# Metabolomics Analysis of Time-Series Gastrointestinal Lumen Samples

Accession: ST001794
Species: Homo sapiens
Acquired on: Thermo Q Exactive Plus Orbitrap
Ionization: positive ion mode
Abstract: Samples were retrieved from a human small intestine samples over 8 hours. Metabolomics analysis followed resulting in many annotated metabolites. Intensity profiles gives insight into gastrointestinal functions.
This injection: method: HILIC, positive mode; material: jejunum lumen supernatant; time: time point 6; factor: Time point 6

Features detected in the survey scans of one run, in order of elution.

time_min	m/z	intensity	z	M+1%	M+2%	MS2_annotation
10.81	88.0760	2.5e6	-	-	-
10.86	90.0916	3.6e6	-	-	-
10.87	100.0760	7.4e6	-	-	-
10.88	90.0916	3.8e6	-	-	-
10.88	84.9599	2.7e6	-	-	-
10.91	72.0810	5.4e6	-	-	-
10.93	72.0810	5.6e6	-	-	-
10.93	90.0916	4.2e6	-	-	-
10.93	84.9599	2.8e6	-	-	-
10.93	118.0866	2.7e6	-	-	-
10.93	88.0760	2.4e6	-	-	-
10.94	74.0966	1.9e7	1	0	-
10.95	72.0810	5.2e6	-	-	-
10.97	88.0759	2.8e6	-	-	-
10.98	74.0966	1.9e7	-	-	-
11.01	74.0966	1.8e7	-	-	-
11.02	90.0917	3.7e6	-	-	-
11.04	74.0966	1.9e7	1	5	-
11.06	72.0810	5.6e6	-	-	-
11.07	74.0966	1.9e7	-	-	-
11.09	100.0760	7.0e6	-	-	-
11.11	74.0966	1.9e7	-	-	-
11.14	118.0654	2.4e6	-	-	-
11.17	72.0810	5.9e6	-	-	-
11.18	90.0916	4.4e6	-	-	-
11.21	88.0759	2.7e6	-	-	-
11.21	113.1076	2.7e6	-	-	-	C6H13N2+
11.26	88.0760	2.5e6	-	-	-
11.26	74.0967	1.8e7	-	-	-
11.28	90.0916	4.5e6	-	-	-
11.29	74.0966	2.0e7	1	5	-
11.30	100.0760	7.1e6	-	-	-
11.31	72.0810	6.1e6	-	-	-
11.32	74.0966	1.9e7	-	-	-
11.34	74.0966	1.9e7	-	-	-
11.37	72.0810	5.9e6	-	-	-
11.39	72.0810	6.2e6	-	-	-
11.40	90.0916	4.8e6	-	-	-
11.42	74.0966	2.2e7	1	5	-
11.43	88.0759	2.6e6	-	-	-
